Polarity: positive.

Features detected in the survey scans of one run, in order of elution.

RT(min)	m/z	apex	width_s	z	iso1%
4.51	177.953	4.9e3	46	-	-
4.51	198.941	1.7e4	1	-	-
4.51	318.879	1.3e4	1	-	-
4.51	101.950	1.1e4	18	-	-
4.51	280.098	8.6e3	2	-	-
4.51	273.956	6.8e3	5	-	-
4.51	77.038	5.7e3	3	-	-
4.51	100.112	4.9e3	1	-	-
4.52	272.933	9.1e3	21	-	-
4.52	90.526	4.4e3	4	-	-
4.54	758.565	4.5e3	32	-	-
4.54	181.123	4.9e3	3	-	-
4.56	558.229	7.0e3	2	1	28
4.57	557.219	9.9e3	2	-	-
4.59	239.966	8.1e3	3	-	-
4.61	287.173	8.4e3	2	-	-
4.63	367.136	7.3e3	3	1	18
4.64	126.990	4.9e3	5	-	-
4.64	218.151	5.7e3	71	-	-
4.64	126.993	4.8e3	2	-	-
4.65	250.177	1.5e4	6	1	16
4.67	279.092	1.2e4	65	1	20
4.67	301.076	5.5e3	15	-	-
4.70	255.945	1.3e4	38	-	-
4.70	271.188	1.2e4	2	-	-
4.70	126.994	5.1e3	3	-	-
4.72	223.063	4.6e3	3	-	-
4.72	247.176	4.6e3	3	-	-
4.73	259.124	4.0e3	3	-	-
4.74	292.153	2.3e4	2	1	16
4.75	239.966	8.6e3	9	-	-
4.76	165.046	7.8e3	185	2	14
4.76	156.041	1.0e4	245	2	17
4.76	147.035	5.8e3	114	-	-
4.78	359.289	5.5e3	2	-	-
4.78	206.189	3.9e3	2	-	-
4.79	260.166	9.2e3	3	-	-
4.80	224.017	4.0e3	2	-	-
4.82	130.967	2.9e4	173	-	-
4.82	82.014	6.5e3	258	-	-
4.83	126.991	5.0e3	10	-	-
4.83	353.157	7.5e3	2	-	-
4.84	255.942	1.2e4	4	-	-
4.86	309.129	1.9e4	2	1	14
4.86	365.275	7.3e3	2	1	20
4.86	343.295	3.9e3	2	-	-
4.87	240.229	4.9e3	2	-	-
4.87	255.157	4.5e3	2	-	-
4.88	208.943	6.8e3	164	-	-
4.88	231.907	6.6e3	20	-	-
4.88	236.999	6.1e3	43	-	-
4.88	218.151	6.0e3	8	-	-
4.90	350.137	4.5e3	3	1	23
4.91	488.265	6.5e3	2	-	-
4.91	472.298	6.0e3	2	-	-
4.92	158.960	1.1e4	152	-	-
4.97	344.220	6.5e3	3	-	-
4.97	583.254	4.3e3	2	-	-
4.98	126.995	4.8e3	3	-	-
4.98	245.077	6.9e3	3	-	-
4.98	385.305	6.6e3	2	1	24
4.99	288.291	8.2e3	3	1	18
5.01	88.953	2.3e4	1	-	-
5.01	316.056	1.4e4	2	-	-
5.01	231.908	1.0e4	17	-	-
5.01	100.111	5.0e3	1	-	-
5.01	77.039	4.1e3	1	-	-
5.02	414.299	2.8e4	3	1	24
5.02	488.268	4.9e3	2	-	-
5.02	167.548	4.5e3	36	-	-
5.02	472.304	4.3e3	3	-	-
5.02	432.307	4.0e3	3	-	-
5.02	126.990	5.2e3	16	-	-
5.03	254.246	7.1e3	2	-	-
5.03	218.151	5.9e3	38	-	-
5.03	260.238	4.2e3	2	-	-
5.06	165.046	6.5e3	60	-	-
5.07	218.148	5.1e3	3	-	-
5.07	605.548	4.8e3	32	-	-
5.08	256.954	4.1e3	24	-	-
5.08	123.040	1.4e4	262	-	-
5.08	184.002	1.4e4	242	-	-
5.08	255.945	1.2e4	14	-	-
5.09	289.292	6.3e3	2	-	-
5.10	239.966	9.1e3	37	-	-
5.11	535.205	2.2e4	3	1	22
5.11	318.105	1.3e4	3	1	16
5.11	536.204	5.4e3	3	-	-
5.14	254.246	3.4e4	3	1	18
5.16	214.250	1.3e4	2	-	-
5.16	255.942	1.2e4	3	-	-
5.16	348.988	7.8e3	3	-	-
5.17	350.987	7.4e3	4	-	-
5.17	327.007	4.2e3	3	-	-
5.18	327.178	3.9e3	3	-	-
5.19	419.240	6.3e3	2	-	-
5.20	256.299	5.7e3	2	-	-
5.20	288.291	3.9e3	2	-	-
5.21	272.933	9.2e3	31	-	-
5.21	228.267	6.6e3	3	1	15
5.22	230.246	3.0e4	2	1	14
5.22	126.989	5.0e3	3	-	-
5.22	231.907	6.2e3	8	-	-
5.23	344.281	6.0e3	3	-	-
5.23	301.075	4.2e3	27	1	23
5.24	73.532	4.5e3	126	-	-
5.27	840.064	4.8e3	3	-	-
5.28	839.862	8.9e3	3	-	-
5.28	847.051	8.6e3	3	-	-
5.28	847.252	7.0e3	3	-	-
5.28	238.216	6.9e3	3	-	-
5.28	847.447	5.0e3	2	-	-
5.28	466.290	4.9e3	3	1	22
5.28	839.056	4.9e3	3	-	-
5.28	129.979	4.2e3	218	-	-
5.28	839.459	1.4e4	3	1	18
5.28	839.660	1.2e4	3	-	-
5.28	839.257	1.1e4	3	-	-
5.28	846.850	6.8e3	3	1	27
5.29	255.945	1.2e4	7	-	-
5.29	232.927	7.4e3	243	-	-
5.30	282.903	4.0e3	22	-	-
5.32	174.127	2.6e4	3	1	14
5.32	298.273	1.9e4	2	1	20
5.32	320.253	9.6e3	3	1	19
5.33	320.257	9.0e3	2	-	-
5.34	324.235	1.7e4	2	1	20
5.35	168.026	4.5e3	9	-	-
5.38	255.945	1.2e4	3	-	-
5.39	185.114	7.2e3	62	-	-
5.41	437.193	2.5e4	3	1	22
5.42	415.213	8.3e3	3	1	27
5.42	453.168	7.5e3	3	1	27
5.42	514.313	3.9e3	3	-	-
5.43	429.368	2.4e4	3	1	28
5.44	268.264	1.2e4	3	1	20
5.44	346.199	2.0e4	3	1	19
5.45	325.138	1.1e4	2	1	17
5.45	159.077	1.1e4	3	-	-
5.45	307.128	1.0e4	3	-	-
5.45	482.321	9.2e3	3	1	23
5.45	230.122	6.8e3	3	-	-
5.45	521.212	5.9e3	2	1	30
5.45	459.634	5.5e3	2	-	-
5.46	492.309	2.2e4	3	1	25
5.47	288.197	1.2e4	3	1	17
5.47	168.027	4.1e3	5	-	-
5.48	395.325	3.9e3	2	-	-
5.49	239.966	8.4e3	3	-	-
5.49	337.233	6.8e3	3	-	-
5.50	293.207	6.2e3	3	1	20
5.50	282.907	4.0e3	3	-	-
5.50	468.308	2.7e4	2	1	19
5.50	253.629	6.1e3	3	-	-
5.51	457.230	9.5e3	3	1	26
5.51	225.090	4.2e3	3	-	-
5.51	298.045	3.1e4	2	-	-
5.51	362.891	2.6e4	3	-	-
5.51	88.952	2.1e4	2	-	-
5.51	188.918	1.1e4	2	-	-
5.51	316.055	1.1e4	3	-	-
5.51	231.907	8.3e3	15	-	-
5.51	318.872	7.7e3	2	-	-
5.51	77.038	4.9e3	1	-	-
5.51	273.955	4.3e3	9	-	-
5.51	100.111	4.2e3	1	-	-
5.52	539.209	1.5e4	2	1	21
5.52	300.289	4.6e3	4	-	-
5.52	237.002	4.3e3	2	1	16
5.53	258.278	5.2e3	2	-	-
5.53	229.140	4.2e3	83	-	-
5.54	531.266	9.5e3	2	1	28
5.55	272.200	2.1e4	3	-	-
5.55	459.377	8.1e3	3	1	32
5.55	185.114	6.6e3	28	-	-
5.57	288.200	2.0e4	3	1	16
5.57	301.076	4.0e3	9	-	-
5.58	627.533	4.7e3	82	-	-
5.59	455.384	1.0e4	2	1	27
5.59	239.966	9.5e3	14	-	-
5.59	218.148	4.6e3	3	-	-
5.60	255.945	1.3e4	13	-	-
5.60	426.261	2.8e4	2	-	-
5.60	232.609	4.4e3	3	-	-
5.61	408.250	4.0e3	3	-	-
5.62	382.315	1.6e4	3	1	21
5.62	175.133	8.1e3	3	-	-
5.62	149.059	7.8e3	3	-	-
5.62	321.130	5.9e3	3	1	18
5.62	353.079	4.1e3	3	1	20
5.63	490.290	2.4e4	3	1	23
5.63	552.261	1.6e4	2	-	-
5.63	468.527	1.4e4	2	-	-
5.63	262.637	1.1e4	3	-	-
5.63	569.249	5.3e3	3	1	30
5.63	603.534	4.1e3	120	-	-
5.63	450.293	4.0e3	2	-	-
5.63	295.607	8.3e3	3	2	32
5.64	263.201	8.6e3	2	-	-
5.64	263.198	8.9e3	3	-	-
5.65	476.277	1.0e4	2	1	27
5.65	282.277	7.4e3	4	-	-
5.65	167.547	4.1e3	4	-	-
5.66	452.277	1.6e4	2	1	19
5.66	311.257	8.9e3	3	-	-
5.66	350.254	5.1e3	5	1	31
5.67	500.276	1.3e4	3	1	25
5.67	61.008	8.2e3	126	-	-
5.68	278.638	1.2e4	3	-	-
5.68	168.024	4.0e3	28	-	-
5.69	228.270	2.7e4	2	-	-
5.69	266.638	2.0e4	3	2	28
5.69	542.324	1.9e4	2	1	25
5.69	255.942	1.1e4	4	-	-
5.69	516.306	7.0e3	3	1	21
5.69	290.639	5.8e3	3	2	32
5.69	229.269	4.1e3	3	-	-
5.69	578.274	4.0e3	3	-	-
5.70	231.907	5.8e3	10	-	-
5.70	236.999	5.1e3	14	-	-
5.70	272.933	8.3e3	13	-	-
5.72	218.151	4.4e3	21	-	-
5.72	322.271	2.0e4	3	1	19
5.72	252.269	9.3e3	2	1	18
5.72	264.268	8.0e3	3	-	-
5.74	149.059	9.2e3	3	-	-
5.75	255.945	1.2e4	7	-	-
5.76	416.337	1.5e4	3	1	25
5.76	215.092	5.5e3	69	-	-
5.76	786.596	5.3e3	67	-	-
5.77	410.266	1.6e4	3	1	21
5.78	447.182	2.8e4	3	1	19
5.78	245.615	2.7e4	3	2	26
5.78	490.225	2.1e4	3	1	21
5.78	474.257	2.0e4	3	1	22
5.78	434.266	1.6e4	3	1	21
5.78	311.258	1.5e4	3	1	22
5.78	374.317	1.2e4	3	1	23
5.78	242.285	9.7e3	3	-	-
5.78	452.491	8.2e3	2	-	-
5.78	237.626	4.8e3	2	-	-
5.78	301.075	4.0e3	12	-	-
5.78	429.173	3.9e3	3	1	23
5.79	242.282	9.0e3	4	1	19
5.80	492.273	4.6e3	3	2	60
5.80	494.727	1.4e4	2	-	-
5.80	595.266	1.1e4	3	-	-
5.80	513.299	9.1e3	3	2	64
5.80	476.312	7.8e3	4	1	28
5.80	532.275	7.4e3	2	1	22
5.80	300.626	7.4e3	4	1	26
5.80	317.111	6.3e3	3	2	57
5.80	457.230	5.6e3	3	1	25
5.80	562.299	4.6e3	4	1	45
5.80	601.279	4.1e3	3	1	30
5.81	308.617	1.9e4	4	2	34
5.81	258.650	1.4e4	4	-	-
5.81	275.644	1.1e4	5	2	29
5.81	460.280	8.3e3	2	1	20
5.81	457.235	5.8e3	2	-	-
5.81	513.294	7.2e3	3	2	82
5.82	258.278	1.1e4	3	-	-
5.82	456.310	3.9e3	3	-	-
5.82	304.300	1.7e4	2	1	21
5.82	337.104	6.0e3	12	-	-
5.83	255.193	3.1e4	3	-	-
5.83	482.324	2.5e4	3	1	19
5.83	260.638	5.5e3	3	-	-
5.84	300.221	1.8e4	3	1	18
5.84	322.294	8.7e3	3	-	-
5.84	239.966	7.4e3	5	-	-
5.85	277.236	9.9e3	3	1	16
5.85	256.299	5.7e3	3	-	-
5.85	370.353	4.2e3	20	-	-
5.86	343.245	2.3e4	3	1	18
5.86	321.263	1.4e4	3	-	-
5.86	325.198	4.7e3	3	-	-
5.86	511.157	1.5e4	3	1	28
5.86	527.131	8.7e3	3	1	29
5.86	474.254	4.1e3	5	-	-
5.87	302.306	1.8e4	3	1	18
5.87	284.295	5.2e3	3	1	22
5.87	231.907	4.9e3	2	-	-
5.87	330.302	4.3e3	2	-	-
5.88	605.548	6.0e3	67	-	-
5.88	473.197	1.5e4	2	-	-
5.88	415.353	1.2e4	3	1	27
5.88	258.623	1.1e4	3	2	31
5.88	500.274	1.0e4	3	1	29
5.88	526.294	8.1e3	3	-	-
5.88	344.313	5.6e3	3	-	-
5.90	502.293	2.8e4	3	1	24
5.90	361.273	1.1e4	5	1	24
5.91	271.656	8.4e3	2	2	49
5.91	568.338	7.5e3	3	1	33
5.91	313.635	4.2e3	3	2	39
5.91	330.125	4.1e3	4	-	-
5.91	604.292	1.5e4	3	1	31
5.91	520.575	1.5e4	2	-	-
5.91	321.625	1.0e4	3	2	33
5.91	240.099	8.1e3	2	-	-
5.91	319.195	7.5e3	3	-	-
5.91	296.295	6.2e3	3	1	22
5.91	621.281	5.8e3	3	1	27
5.92	291.646	8.3e3	3	-	-
5.92	544.337	3.1e4	3	1	24
5.92	272.936	6.6e3	2	-	-
5.92	442.354	5.8e3	5	1	36
5.93	291.196	7.3e3	3	-	-
5.93	236.999	4.4e3	13	-	-
5.93	239.614	4.2e3	3	-	-
5.94	440.278	2.6e4	3	1	22
5.94	239.966	7.0e3	5	1	21
5.94	371.266	4.0e3	18	-	-
5.94	255.945	9.8e3	20	-	-
5.94	165.990	4.0e3	9	-	-
5.95	125.082	4.3e3	11	-	-
5.96	370.355	4.1e3	8	-	-
5.96	583.268	4.0e3	3	-	-
5.96	566.276	1.1e4	3	1	32
5.96	482.551	1.1e4	2	-	-
5.96	302.615	6.6e3	3	-	-
5.97	548.273	4.7e3	3	1	25
5.97	521.196	4.6e3	3	-	-
5.98	398.326	2.5e4	5	1	24
5.98	266.638	1.4e4	4	-	-
5.98	570.278	6.0e3	4	1	32
5.99	303.647	1.9e4	3	2	36
5.99	579.292	9.8e3	5	-	-
5.99	277.597	8.5e3	3	-	-
5.99	635.250	7.7e3	5	1	28
5.99	808.583	4.0e3	4	1	46
5.99	318.128	3.9e3	6	-	-
5.99	250.634	1.6e4	3	2	40
5.99	457.227	1.5e4	3	1	27
5.99	300.599	9.3e3	3	-	-
5.99	782.564	9.1e3	4	1	47
5.99	524.275	8.9e3	3	-	-
5.99	306.278	7.4e3	2	-	-
5.99	540.238	6.1e3	2	-	-
5.99	619.283	6.1e3	2	-	-
5.99	286.601	5.1e3	3	-	-
5.99	584.227	4.6e3	3	-	-
6.00	478.688	2.6e4	2	2	34
6.00	497.266	2.6e4	2	2	49
6.00	478.800	9.1e3	1	-	-
6.00	361.273	8.4e3	4	1	27
6.00	496.212	7.9e3	3	-	-
6.00	993.522	6.7e3	2	1	55
6.00	509.264	5.8e3	1	-	-
6.00	516.741	5.0e3	2	-	-
6.00	259.625	4.6e3	2	-	-
6.01	457.399	1.4e4	3	1	27
6.01	508.342	8.8e3	3	-	-
6.01	314.305	6.2e3	3	-	-
6.01	530.787	4.8e3	2	-	-
6.01	198.939	1.0e4	1	-	-
6.01	231.909	9.3e3	2	-	-
6.02	603.293	2.4e4	5	-	-
6.02	659.249	1.1e4	5	1	29
6.02	530.292	1.1e4	2	-	-
6.02	372.531	9.7e3	3	3	61
6.02	537.263	8.1e3	3	2	56
6.02	510.297	6.3e3	2	-	-
6.02	510.805	5.4e3	2	1	24
6.02	529.274	4.2e3	3	2	57
6.02	621.282	3.2e4	3	1	23
6.02	627.298	2.5e4	3	1	42
6.02	521.994	2.0e4	2	-	-
6.02	330.123	1.9e4	2	1	11
6.02	551.311	1.5e4	2	2	51
6.02	588.313	1.3e4	3	1	36
6.02	531.325	1.3e4	2	2	81
6.02	184.072	1.2e4	2	-	-
6.02	319.194	1.1e4	3	1	19
6.02	589.792	1.0e4	2	1	20
6.02	279.951	1.0e4	2	-	-
6.02	542.744	8.7e3	2	-	-
6.02	798.979	8.4e3	2	2	91
6.02	459.356	8.1e3	3	-	-
6.02	582.298	7.4e3	2	-	-
6.02	626.272	6.0e3	4	-	-
6.02	610.307	5.7e3	3	1	37
6.02	506.737	5.6e3	3	2	92
6.02	308.623	5.1e3	3	2	35
6.02	287.128	4.4e3	3	-	-
6.02	367.203	4.4e3	2	3	56
6.03	621.287	3.3e4	3	1	22
6.03	313.634	1.6e4	3	2	38
6.03	550.302	1.2e4	2	2	53
6.03	240.099	8.0e3	3	-	-
6.03	330.619	7.5e3	4	2	29
6.03	642.246	4.6e3	3	-	-
6.03	316.608	4.1e3	4	2	30
6.03	287.631	4.1e3	3	-	-
6.03	689.257	3.9e3	3	1	34
6.03	281.645	9.1e3	3	-	-
6.03	327.076	4.9e3	3	-	-
6.04	279.092	1.2e4	45	-	-
6.04	237.619	5.3e3	3	-	-
